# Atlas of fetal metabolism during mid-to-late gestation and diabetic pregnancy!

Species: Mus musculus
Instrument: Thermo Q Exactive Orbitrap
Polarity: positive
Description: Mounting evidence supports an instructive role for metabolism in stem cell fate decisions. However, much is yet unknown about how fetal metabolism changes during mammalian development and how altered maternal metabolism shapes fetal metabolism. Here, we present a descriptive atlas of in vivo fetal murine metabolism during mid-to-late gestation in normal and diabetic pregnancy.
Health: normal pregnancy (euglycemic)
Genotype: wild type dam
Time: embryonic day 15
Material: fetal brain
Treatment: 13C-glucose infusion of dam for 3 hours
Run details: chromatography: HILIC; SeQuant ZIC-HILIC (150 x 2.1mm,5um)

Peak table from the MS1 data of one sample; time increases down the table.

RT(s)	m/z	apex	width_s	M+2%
544	166.0861	2.4e4	73	-
544	84.0442	2.1e4	25	-
544	732.5521	2.0e4	25	-
544	403.0034	2.0e4	15	-
544	115.0698	1.5e4	35	-
544	117.1024	1.4e4	28	-
547	310.0962	1.6e5	28	-
547	324.0584	1.4e5	25	-
547	212.0865	1.3e5	137	-
547	212.1306	1.2e5	38	-
547	205.0817	1.2e5	19	-
547	389.1310	1.1e5	22	-
547	184.0470	1.0e5	25	-
547	256.1022	1.0e5	19	-
547	282.1000	1.0e5	25	-
547	402.0553	9.2e4	22	-
547	122.0813	8.2e4	477	-
547	233.1127	7.4e4	15	-
547	299.9695	5.5e4	19	-
547	202.9756	5.0e4	19	-
547	330.0734	5.0e4	35	-
547	308.0722	4.1e4	31	-
547	403.0586	4.1e4	19	-
547	203.0859	4.1e4	19	-
547	279.0468	3.8e4	13	-
547	228.1228	3.7e4	122	-
547	379.9354	3.6e4	16	-
547	308.1526	3.1e4	38	-
547	308.1060	3.1e4	47	-
547	408.0749	3.0e4	16	-
547	285.0927	2.6e4	25	-
547	405.0649	2.5e4	19	-
547	293.0971	2.2e4	32	-
547	301.0160	2.2e4	22	-
547	76.0212	2.1e4	12	-
547	284.1332	1.6e4	25	-
547	706.3678	1.5e4	38	-
547	481.0791	1.5e4	13	-
547	306.0747	1.4e4	32	-
547	77.0219	1.3e4	13	-
